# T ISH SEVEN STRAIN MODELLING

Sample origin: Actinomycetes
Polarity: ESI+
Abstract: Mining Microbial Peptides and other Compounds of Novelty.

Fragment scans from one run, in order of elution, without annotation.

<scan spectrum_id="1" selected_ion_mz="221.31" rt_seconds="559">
<mass_to_charge>73.58 73.58 83.00 87.36 87.39 87.41 182.76 183.48 196.49 196.54 196.57 196.62 196.67 196.70 201.92 202.00 202.08 221.31</mass_to_charge>
<int>16 4 6 3 7 4 3 4 3 11 8 32 5 11 15 56 14 100</int>
</scan>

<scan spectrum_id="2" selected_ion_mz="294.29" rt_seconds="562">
<mass_to_charge>73.56 83.00 87.36 87.39 87.41 140.45 196.54 196.57 196.62 196.67 196.70 200.25 201.91 202.00 202.08 221.32 294.25 294.29</mass_to_charge>
<int>14 5 4 6 3 3 10 7 32 7 10 3 15 57 14 100 47 8</int>
</scan>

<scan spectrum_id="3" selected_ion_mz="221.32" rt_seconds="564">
<mass_to_charge>66.09 69.94 73.57 83.00 87.38 128.06 129.24 138.92 153.10 183.40 196.53 196.61 196.69 201.99 221.32</mass_to_charge>
<int>2 2 15 5 6 2 3 2 2 3 11 31 12 56 100</int>
</scan>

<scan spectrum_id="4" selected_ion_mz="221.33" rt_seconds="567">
<mass_to_charge>73.58 83.00 87.36 87.38 87.41 196.53 196.56 196.61 196.64 196.66 196.69 196.71 201.91 202.00 202.08 221.19 221.29 221.33</mass_to_charge>
<int>12 4 4 6 4 12 7 32 5 6 9 5 17 55 16 3 3 100</int>
</scan>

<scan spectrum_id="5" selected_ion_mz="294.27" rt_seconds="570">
<mass_to_charge>73.57 83.00 87.36 87.39 119.70 196.49 196.54 196.57 196.62 196.65 196.66 196.70 201.91 202.00 202.08 221.32 294.28 294.31</mass_to_charge>
<int>17 6 3 8 3 4 12 9 33 4 8 9 14 58 15 100 48 5</int>
</scan>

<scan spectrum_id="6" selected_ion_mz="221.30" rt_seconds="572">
<mass_to_charge>59.89 69.87 71.10 73.57 76.87 82.99 87.38 93.12 122.44 183.47 196.53 196.61 196.69 201.91 202.00 202.08 221.30</mass_to_charge>
<int>2 3 3 14 2 8 4 2 3 4 10 32 10 14 55 15 100</int>
</scan>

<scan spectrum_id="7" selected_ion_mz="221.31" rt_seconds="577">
<mass_to_charge>73.57 83.00 87.38 89.91 143.97 150.69 196.53 196.61 196.69 201.99 205.23 221.30</mass_to_charge>
<int>12 5 7 3 2 3 11 33 11 56 2 100</int>
</scan>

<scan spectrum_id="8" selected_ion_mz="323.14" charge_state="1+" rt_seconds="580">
<mass_to_charge>82.99 87.38 159.09 188.07 196.54 196.57 196.62 196.66 196.70 201.91 201.99 202.07 205.10 221.30 259.12 277.13 294.24 294.30</mass_to_charge>
<int>5 6 6 35 10 7 29 6 10 14 49 14 25 85 6 100 40 5</int>
</scan>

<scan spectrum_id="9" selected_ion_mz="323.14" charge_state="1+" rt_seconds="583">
<mass_to_charge>87.38 159.09 188.07 196.54 196.57 196.62 196.66 196.70 201.91 202.00 202.08 205.10 221.30 259.12 277.13 294.22 294.28 294.31</mass_to_charge>
<int>4 5 36 6 5 20 4 6 8 36 8 27 63 5 100 5 26 10</int>
</scan>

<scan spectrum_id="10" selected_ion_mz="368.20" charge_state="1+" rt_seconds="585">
<mass_to_charge>196.53 196.57 196.61 196.66 196.69 201.91 202.00 202.08 221.31 259.81 294.24 294.29 312.03 323.14 323.38 331.99 359.63 363.84</mass_to_charge>
<int>5 4 16 3 5 8 28 8 48 1 3 20 2 100 2 9 2 2</int>
</scan>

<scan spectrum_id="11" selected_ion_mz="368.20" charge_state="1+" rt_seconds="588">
<mass_to_charge>183.47 196.54 196.57 196.62 196.66 196.70 201.91 202.00 202.08 221.30 294.24 294.29 294.34 312.03 323.14 331.97 359.43 359.63</mass_to_charge>
<int>3 8 6 25 6 8 13 46 12 80 3 39 3 3 100 15 3 2</int>
</scan>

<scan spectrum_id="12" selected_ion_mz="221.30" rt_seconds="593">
<mass_to_charge>67.36 73.57 77.81 82.99 87.36 87.39 89.91 196.49 196.54 196.57 196.58 196.62 196.67 196.70 201.91 202.00 202.08 221.31</mass_to_charge>
<int>3 17 3 5 4 6 3 3 11 9 4 30 9 9 16 57 16 100</int>
</scan>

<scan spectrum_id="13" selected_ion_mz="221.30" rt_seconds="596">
<mass_to_charge>73.58 83.00 87.36 87.39 87.41 196.54 196.57 196.62 196.67 196.70 196.78 201.92 202.00 202.08 202.17 221.30 221.32 221.34</mass_to_charge>
<int>17 6 4 6 4 12 9 32 5 10 4 15 56 15 3 100 5 4</int>
</scan>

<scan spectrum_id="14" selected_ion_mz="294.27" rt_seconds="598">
<mass_to_charge>73.57 73.57 82.99 87.38 91.08 196.54 196.57 196.62 196.64 196.67 196.70 196.71 201.92 202.00 202.08 221.29 294.24 294.28</mass_to_charge>
<int>5 17 7 7 3 11 9 32 5 5 8 5 15 57 14 100 8 48</int>
</scan>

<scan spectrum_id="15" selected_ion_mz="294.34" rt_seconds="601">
<mass_to_charge>73.58 82.99 87.39 183.47 196.52 196.54 196.57 196.62 196.66 196.70 201.91 202.00 202.08 221.30 249.68 294.25 294.30 294.35</mass_to_charge>
<int>13 5 7 3 3 11 9 33 6 10 16 56 15 100 4 5 45 8</int>
</scan>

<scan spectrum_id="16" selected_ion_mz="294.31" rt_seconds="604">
<mass_to_charge>73.58 82.99 87.39 101.18 183.26 196.54 196.62 196.70 202.00 221.32 265.10 294.31</mass_to_charge>
<int>15 5 7 3 3 9 31 10 55 100 2 49</int>
</scan>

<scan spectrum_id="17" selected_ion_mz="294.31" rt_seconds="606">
<mass_to_charge>73.57 73.58 83.00 87.39 183.47 196.54 196.57 196.60 196.62 196.67 196.70 201.92 201.98 202.00 202.08 221.32 294.28 294.31</mass_to_charge>
<int>4 14 7 8 3 10 8 4 31 7 11 15 4 56 15 100 8 47</int>
</scan>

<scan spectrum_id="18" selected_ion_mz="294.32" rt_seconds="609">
<mass_to_charge>73.58 83.00 87.39 87.41 183.40 196.49 196.54 196.57 196.62 196.67 196.70 201.92 202.00 202.08 221.30 221.32 221.36 294.30</mass_to_charge>
<int>17 6 6 3 3 3 12 7 32 7 10 15 57 15 5 100 4 51</int>
</scan>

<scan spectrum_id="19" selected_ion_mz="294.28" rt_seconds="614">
<mass_to_charge>73.58 74.92 83.00 87.39 110.90 117.03 148.88 153.81 183.47 196.53 196.62 196.70 198.81 202.00 221.33 233.91 294.30</mass_to_charge>
<int>18 2 6 5 2 3 2 3 3 11 30 9 2 55 100 2 48</int>
</scan>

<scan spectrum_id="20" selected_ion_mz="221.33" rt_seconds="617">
<mass_to_charge>72.04 73.58 83.00 87.38 109.12 183.40 196.53 196.61 196.69 201.91 202.00 218.50 221.33</mass_to_charge>
<int>2 13 5 7 2 3 10 33 9 15 56 3 100</int>
</scan>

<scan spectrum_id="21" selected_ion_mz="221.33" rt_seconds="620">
<mass_to_charge>73.56 83.00 87.36 87.38 87.41 131.58 183.47 196.51 196.53 196.56 196.61 196.66 196.69 201.92 202.00 202.08 221.33 221.36</mass_to_charge>
<int>17 6 4 6 4 3 5 4 9 9 34 4 10 16 57 16 100 7</int>
</scan>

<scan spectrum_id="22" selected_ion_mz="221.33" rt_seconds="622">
<mass_to_charge>55.03 73.58 83.00 87.38 132.65 151.48 153.96 183.46 196.53 196.61 196.69 202.00 221.33</mass_to_charge>
<int>2 12 5 6 3 3 2 4 11 32 11 57 100</int>
</scan>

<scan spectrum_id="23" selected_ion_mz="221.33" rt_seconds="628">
<mass_to_charge>73.57 73.58 73.58 73.59 83.00 87.36 87.38 87.41 183.47 196.53 196.56 196.61 196.66 196.69 201.92 202.00 202.08 221.33</mass_to_charge>
<int>11 8 6 4 6 5 5 4 3 12 7 31 6 11 16 54 15 100</int>
</scan>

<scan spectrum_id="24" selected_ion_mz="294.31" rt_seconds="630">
<mass_to_charge>73.58 83.00 87.36 87.38 196.49 196.53 196.57 196.61 196.66 196.69 196.71 201.91 201.99 202.08 202.16 221.33 271.99 294.32</mass_to_charge>
<int>13 5 4 6 3 10 6 34 6 9 3 14 58 15 4 100 3 44</int>
</scan>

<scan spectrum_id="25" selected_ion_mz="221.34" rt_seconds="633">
<mass_to_charge>59.90 69.88 73.58 83.00 83.36 87.38 99.11 130.83 189.32 196.53 196.61 196.69 202.00 221.34</mass_to_charge>
<int>2 2 17 5 3 6 3 3 3 11 33 9 57 100</int>
</scan>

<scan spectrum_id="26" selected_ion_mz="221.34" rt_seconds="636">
<mass_to_charge>51.93 72.59 73.58 80.07 83.00 87.36 87.38 103.07 162.05 183.40 196.53 196.61 196.69 202.00 205.08 221.34</mass_to_charge>
<int>2 3 16 2 8 4 8 3 3 4 11 34 10 56 2 100</int>
</scan>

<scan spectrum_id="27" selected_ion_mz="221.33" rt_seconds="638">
<mass_to_charge>57.08 70.04 73.58 83.00 87.38 92.03 181.08 183.40 193.09 196.53 196.61 196.69 201.91 202.00 208.88 221.33</mass_to_charge>
<int>2 3 14 6 5 2 2 3 3 9 31 10 15 56 2 100</int>
</scan>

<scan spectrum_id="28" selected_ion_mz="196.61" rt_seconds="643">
<mass_to_charge>55.33 72.60 73.58 83.00 87.36 87.38 87.41 151.34 153.15 172.47 183.40 190.19 196.53 196.56 196.61 196.64 196.66 196.69</mass_to_charge>
<int>46 8 52 12 14 18 10 8 8 8 9 8 29 21 100 13 12 28</int>
</scan>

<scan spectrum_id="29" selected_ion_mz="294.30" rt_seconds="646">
<mass_to_charge>73.57 83.00 85.24 87.36 87.38 183.47 196.53 196.56 196.61 196.64 196.66 196.69 201.91 201.99 202.08 221.32 221.35 294.29</mass_to_charge>
<int>12 6 3 3 8 4 11 7 32 3 6 11 16 55 16 100 6 45</int>
</scan>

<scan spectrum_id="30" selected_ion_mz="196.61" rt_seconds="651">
<mass_to_charge>55.33 73.58 80.97 82.54 83.00 87.38 103.11 139.82 183.48 196.48 196.53 196.61 196.69</mass_to_charge>
<int>53 44 8 9 13 22 11 8 10 11 33 100 31</int>
</scan>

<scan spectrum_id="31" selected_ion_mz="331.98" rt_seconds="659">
<mass_to_charge>83.00 87.38 87.41 183.47 196.53 196.56 196.61 196.66 196.69 201.92 202.00 202.08 221.33 221.37 273.55 294.29 294.36 332.01</mass_to_charge>
<int>6 7 3 4 11 7 33 5 11 16 54 16 100 4 3 49 3 18</int>
</scan>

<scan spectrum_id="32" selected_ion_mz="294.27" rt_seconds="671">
<mass_to_charge>73.56 82.99 87.36 87.38 129.42 183.47 196.53 196.56 196.61 196.63 196.66 196.69 201.92 202.00 202.08 221.32 294.22 294.26</mass_to_charge>
<int>13 6 3 6 3 3 11 10 31 5 7 10 16 57 15 100 3 43</int>
</scan>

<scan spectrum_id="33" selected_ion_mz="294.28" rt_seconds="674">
<mass_to_charge>73.57 73.58 82.99 87.38 87.41 196.54 196.57 196.59 196.62 196.66 196.70 201.92 202.00 202.08 221.31 249.67 294.23 294.30</mass_to_charge>
<int>3 14 7 9 4 10 6 6 32 6 11 16 57 16 100 4 4 49</int>
</scan>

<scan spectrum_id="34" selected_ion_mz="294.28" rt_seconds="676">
<mass_to_charge>73.55 74.09 83.00 87.39 96.12 134.95 153.01 156.86 196.54 196.62 196.70 199.33 202.00 221.32 294.26</mass_to_charge>
<int>5 3 5 8 2 2 2 2 8 32 11 3 56 100 36</int>
</scan>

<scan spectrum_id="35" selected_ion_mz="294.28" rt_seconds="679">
<mass_to_charge>73.57 83.00 87.38 87.41 183.25 183.40 196.53 196.57 196.61 196.64 196.66 196.69 201.92 202.00 202.08 221.33 294.23 294.28</mass_to_charge>
<int>15 6 7 3 3 3 11 6 31 4 8 11 16 57 16 100 4 48</int>
</scan>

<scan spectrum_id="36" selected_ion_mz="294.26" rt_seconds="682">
<mass_to_charge>73.57 76.50 83.00 87.39 123.50 133.11 151.08 183.47 187.59 196.54 196.62 196.70 202.00 207.42 221.32 294.30</mass_to_charge>
<int>15 2 5 6 2 3 3 3 3 10 34 9 59 2 100 47</int>
</scan>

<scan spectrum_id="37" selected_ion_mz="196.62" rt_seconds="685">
<mass_to_charge>51.98 55.33 59.66 73.56 78.87 83.00 87.39 88.97 91.92 114.01 183.25 196.54 196.62 196.70</mass_to_charge>
<int>8 51 9 49 7 18 26 7 7 7 12 33 100 35</int>
</scan>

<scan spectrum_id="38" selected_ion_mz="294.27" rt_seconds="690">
<mass_to_charge>71.09 73.57 83.00 87.39 89.88 106.09 109.07 112.43 183.10 183.47 196.54 196.62 196.70 198.88 202.00 221.32 249.81 294.27</mass_to_charge>
<int>2 14 6 7 3 3 2 3 4 3 12 31 9 2 56 100 2 48</int>
</scan>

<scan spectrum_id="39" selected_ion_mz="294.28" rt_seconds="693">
<mass_to_charge>73.57 83.00 87.39 100.20 152.01 183.47 196.62 196.70 202.00 202.09 209.91 218.06 221.33 294.29</mass_to_charge>
<int>14 5 6 3 3 5 33 9 54 16 3 2 100 45</int>
</scan>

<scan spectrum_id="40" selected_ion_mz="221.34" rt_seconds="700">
<mass_to_charge>73.56 73.57 73.58 82.99 87.39 87.41 135.94 183.46 196.54 196.57 196.59 196.62 196.70 196.72 201.92 202.00 202.08 221.33</mass_to_charge>
<int>3 16 4 7 8 5 3 3 8 7 3 32 11 3 15 58 14 100</int>
</scan>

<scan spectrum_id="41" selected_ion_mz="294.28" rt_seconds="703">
<mass_to_charge>83.00 87.39 87.90 135.85 138.09 149.43 169.81 183.25 196.54 196.62 196.70 199.11 202.00 202.36 221.33 294.30</mass_to_charge>
<int>5 7 2 2 2 3 2 2 9 33 9 2 57 3 100 48</int>
</scan>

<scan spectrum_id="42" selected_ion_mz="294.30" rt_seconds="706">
<mass_to_charge>73.57 83.00 86.88 87.39 89.91 97.00 98.02 108.91 122.01 122.57 183.25 196.62 196.70 202.00 210.21 221.33 294.29</mass_to_charge>
<int>16 5 2 8 3 3 2 3 2 3 4 32 10 55 3 100 47</int>
</scan>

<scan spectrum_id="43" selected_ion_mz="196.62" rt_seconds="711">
<mass_to_charge>55.33 60.85 73.57 73.57 73.58 83.00 85.52 87.36 87.39 87.41 89.83 138.01 196.51 196.54 196.57 196.62 196.67 196.70</mass_to_charge>
<int>52 9 10 43 36 21 9 12 15 11 9 10 10 35 26 100 14 41</int>
</scan>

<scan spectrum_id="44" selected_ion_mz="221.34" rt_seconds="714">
<mass_to_charge>53.19 73.56 82.99 87.39 89.93 92.09 127.06 129.94 147.67 173.04 196.50 196.54 196.62 196.70 201.92 202.00 202.09 221.34</mass_to_charge>
<int>3 19 6 5 3 2 2 2 3 2 4 11 31 11 16 54 14 100</int>
</scan>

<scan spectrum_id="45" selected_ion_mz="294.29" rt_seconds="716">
<mass_to_charge>73.57 73.57 82.99 87.39 87.41 183.47 196.54 196.57 196.62 196.67 196.70 201.92 202.01 202.09 221.34 294.24 294.28 294.32</mass_to_charge>
<int>4 18 6 6 3 3 11 9 31 5 12 16 56 14 100 5 47 6</int>
</scan>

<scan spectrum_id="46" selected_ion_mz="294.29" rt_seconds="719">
<mass_to_charge>73.58 74.09 83.00 87.39 150.75 183.04 196.54 196.62 196.70 201.65 202.00 221.34 294.32</mass_to_charge>
<int>14 2 4 6 3 3 10 32 10 3 55 100 45</int>
</scan>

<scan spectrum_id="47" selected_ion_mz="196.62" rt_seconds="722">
<mass_to_charge>55.33 55.34 73.57 83.00 85.08 87.36 87.39 87.40 89.91 111.20 183.11 183.47 196.54 196.57 196.62 196.65 196.67 196.70</mass_to_charge>
<int>10 50 51 22 9 14 18 10 10 9 9 12 31 28 100 13 21 34</int>
</scan>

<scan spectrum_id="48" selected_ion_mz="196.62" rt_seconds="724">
<mass_to_charge>55.33 73.57 73.59 83.00 87.39 89.49 97.97 101.14 121.06 158.42 182.75 196.54 196.62 196.70</mass_to_charge>
<int>46 36 9 18 19 10 7 7 7 9 10 29 100 31</int>
</scan>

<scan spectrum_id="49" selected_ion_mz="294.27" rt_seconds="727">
<mass_to_charge>73.57 82.01 82.99 87.39 112.03 180.13 196.54 196.62 196.70 202.00 221.32 239.95 250.92 294.29</mass_to_charge>
<int>15 2 7 7 3 2 10 32 10 56 100 2 3 42</int>
</scan>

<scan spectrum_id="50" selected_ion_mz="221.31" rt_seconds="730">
<mass_to_charge>65.58 73.57 82.99 87.39 95.05 98.07 196.54 196.62 196.70 202.01 213.96 221.31</mass_to_charge>
<int>3 16 8 6 2 2 10 32 10 58 3 100</int>
</scan>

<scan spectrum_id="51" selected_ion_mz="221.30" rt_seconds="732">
<mass_to_charge>59.98 64.90 73.57 82.99 87.39 166.04 182.87 196.55 196.63 196.71 202.01 221.31</mass_to_charge>
<int>2 3 16 6 6 3 2 9 33 12 55 100</int>
</scan>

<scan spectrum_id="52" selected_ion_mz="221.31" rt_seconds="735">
<mass_to_charge>73.58 82.99 87.37 87.39 117.90 169.04 183.47 196.50 196.53 196.55 196.58 196.63 196.67 196.70 201.92 202.01 202.09 221.31</mass_to_charge>
<int>15 6 3 7 3 3 5 3 5 11 7 33 6 9 13 57 14 100</int>
</scan>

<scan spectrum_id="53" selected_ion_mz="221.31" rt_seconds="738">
<mass_to_charge>73.57 82.99 87.39 89.91 137.99 145.17 165.21 183.46 196.54 196.62 196.70 202.00 218.75 221.31</mass_to_charge>
<int>13 6 5 2 3 2 3 4 10 33 12 57 2 100</int>
</scan>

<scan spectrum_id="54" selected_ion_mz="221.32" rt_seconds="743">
<mass_to_charge>58.59 68.92 73.58 82.99 87.39 92.95 111.04 150.64 196.54 196.62 196.70 202.01 221.32</mass_to_charge>
<int>3 2 17 5 7 2 3 3 10 33 10 57 100</int>
</scan>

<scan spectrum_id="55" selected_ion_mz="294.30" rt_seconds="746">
<mass_to_charge>71.94 73.57 83.00 87.39 100.96 140.49 165.22 196.54 196.62 196.70 202.01 203.50 211.85 221.33 294.26</mass_to_charge>
<int>2 13 6 6 2 3 3 10 31 9 58 3 2 100 40</int>
</scan>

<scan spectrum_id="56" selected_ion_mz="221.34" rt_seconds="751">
<mass_to_charge>73.57 73.57 83.00 87.37 87.39 87.41 183.39 196.50 196.55 196.58 196.62 196.67 196.71 201.93 202.01 202.09 221.34 221.36</mass_to_charge>
<int>10 14 6 4 7 4 4 3 10 7 33 6 8 17 55 15 100 6</int>
</scan>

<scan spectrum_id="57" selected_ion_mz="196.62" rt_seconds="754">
<mass_to_charge>55.34 61.36 64.20 73.57 79.11 83.00 87.39 87.41 146.02 163.66 171.78 196.52 196.54 196.57 196.62 196.67 196.70 196.75</mass_to_charge>
<int>46 8 8 50 8 18 20 9 8 8 8 10 27 23 100 16 29 10</int>
</scan>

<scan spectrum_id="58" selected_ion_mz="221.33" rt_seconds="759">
<mass_to_charge>73.56 83.00 87.37 87.39 147.67 183.53 196.54 196.58 196.62 196.65 196.67 196.70 196.72 201.92 202.01 202.09 202.17 221.32</mass_to_charge>
<int>13 7 3 7 3 3 9 8 32 4 4 9 4 16 55 16 3 100</int>
</scan>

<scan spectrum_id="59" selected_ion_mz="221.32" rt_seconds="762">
<mass_to_charge>59.89 73.57 74.97 83.00 87.39 117.47 121.06 183.54 195.36 196.54 196.62 196.70 202.01 221.32</mass_to_charge>
<int>2 11 2 5 7 3 2 3 3 11 33 11 57 100</int>
</scan>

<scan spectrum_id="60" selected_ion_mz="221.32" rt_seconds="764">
<mass_to_charge>72.92 73.57 83.00 87.39 131.95 132.85 140.44 154.93 161.49 194.01 196.62 196.70 202.01 202.09 221.32</mass_to_charge>
<int>3 15 6 7 2 2 3 2 3 2 34 12 58 16 100</int>
</scan>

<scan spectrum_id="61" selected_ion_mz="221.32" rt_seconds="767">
<mass_to_charge>73.58 83.00 87.39 87.41 163.35 175.10 184.86 196.55 196.58 196.63 196.68 196.71 201.84 201.92 202.01 202.09 221.32 221.34</mass_to_charge>
<int>17 7 6 5 3 3 3 10 7 31 5 11 3 14 57 17 100 3</int>
</scan>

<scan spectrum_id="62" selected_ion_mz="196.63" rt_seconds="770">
<mass_to_charge>51.22 55.33 71.05 73.57 83.00 87.37 87.39 87.41 89.78 118.50 146.97 182.74 196.50 196.55 196.57 196.62 196.67 196.70</mass_to_charge>
<int>8 55 8 51 15 15 21 13 9 8 10 9 14 29 21 100 11 31</int>
</scan>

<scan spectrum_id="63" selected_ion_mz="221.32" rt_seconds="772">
<mass_to_charge>62.77 73.57 83.00 87.18 87.39 87.41 154.43 183.46 196.55 196.58 196.63 196.65 196.68 196.71 201.92 202.00 202.09 221.32</mass_to_charge>
<int>3 18 6 3 8 4 3 4 11 7 31 3 7 10 14 56 15 100</int>
</scan>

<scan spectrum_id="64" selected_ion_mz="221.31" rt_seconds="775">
<mass_to_charge>62.91 73.56 73.57 82.99 87.39 89.25 118.09 145.08 158.84 183.46 196.54 196.62 196.70 202.01 221.32</mass_to_charge>
<int>2 3 15 6 7 3 2 2 2 3 10 32 10 54 100</int>
</scan>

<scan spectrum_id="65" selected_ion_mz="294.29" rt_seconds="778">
<mass_to_charge>73.58 83.00 87.39 183.46 196.49 196.54 196.57 196.62 196.67 196.70 196.72 201.92 202.01 202.09 221.28 221.32 221.37 294.31</mass_to_charge>
<int>17 7 6 3 4 10 7 31 6 8 4 16 55 15 4 100 4 47</int>
</scan>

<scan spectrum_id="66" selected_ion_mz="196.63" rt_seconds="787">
<mass_to_charge>55.33 59.25 73.57 73.58 73.58 83.00 87.37 87.39 87.41 137.99 168.08 183.47 196.55 196.58 196.63 196.66 196.68 196.71</mass_to_charge>
<int>53 8 8 47 11 17 10 24 13 9 9 14 32 26 100 13 20 38</int>
</scan>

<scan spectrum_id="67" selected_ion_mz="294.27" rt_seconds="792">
<mass_to_charge>73.57 82.10 83.00 87.39 89.78 129.89 147.00 156.98 196.55 196.63 196.71 201.92 202.01 202.36 221.32 226.27 282.27 294.26</mass_to_charge>
<int>17 2 7 6 3 2 2 3 9 32 10 16 57 3 100 2 3 50</int>
</scan>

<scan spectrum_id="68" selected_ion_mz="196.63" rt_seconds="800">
<mass_to_charge>55.33 65.86 73.57 73.58 83.00 87.37 87.39 88.76 115.32 155.95 183.46 196.50 196.55 196.58 196.63 196.68 196.71 196.79</mass_to_charge>
<int>51 9 35 9 19 10 24 9 8 9 10 13 30 26 100 20 32 8</int>
</scan>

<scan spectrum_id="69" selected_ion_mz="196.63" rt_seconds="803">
<mass_to_charge>55.33 70.01 73.57 83.00 87.39 93.01 182.74 183.39 190.93 196.55 196.63 196.71</mass_to_charge>
<int>51 6 54 20 22 7 11 9 7 32 100 34</int>
</scan>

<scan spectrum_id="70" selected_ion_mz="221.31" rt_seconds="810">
<mass_to_charge>73.57 80.23 82.99 87.39 87.41 183.39 196.55 196.58 196.63 196.68 196.71 201.92 201.98 202.01 202.09 202.11 221.29 221.31</mass_to_charge>
<int>18 3 7 6 3 3 11 7 33 5 11 15 4 57 14 3 8 100</int>
</scan>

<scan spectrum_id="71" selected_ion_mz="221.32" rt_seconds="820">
<mass_to_charge>57.97 59.96 73.56 74.93 81.11 83.00 87.39 107.15 138.00 182.82 183.47 194.08 196.56 196.64 196.72 202.01 221.32</mass_to_charge>
<int>2 2 16 2 2 5 7 2 2 3 4 2 10 31 10 57 100</int>
</scan>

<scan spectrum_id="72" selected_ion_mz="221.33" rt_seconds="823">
<mass_to_charge>73.56 73.56 83.00 87.37 87.39 196.51 196.55 196.59 196.63 196.66 196.68 196.72 196.73 201.84 201.93 202.01 202.09 221.33</mass_to_charge>
<int>6 14 6 3 8 3 10 10 32 5 6 9 5 3 14 58 16 100</int>
</scan>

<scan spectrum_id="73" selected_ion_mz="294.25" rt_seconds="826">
<mass_to_charge>73.57 83.00 87.39 114.97 140.35 160.22 162.12 163.97 196.55 196.63 196.71 202.01 221.13 221.33 282.59 294.28</mass_to_charge>
<int>16 6 7 2 4 3 2 2 12 32 11 57 2 100 2 49</int>
</scan>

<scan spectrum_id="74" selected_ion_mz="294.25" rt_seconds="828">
<mass_to_charge>73.57 73.57 82.99 87.37 87.39 183.25 196.56 196.59 196.64 196.66 196.68 196.72 201.93 202.01 202.10 221.32 294.29 294.33</mass_to_charge>
<int>9 12 6 5 6 3 11 9 32 5 8 10 15 58 15 100 43 4</int>
</scan>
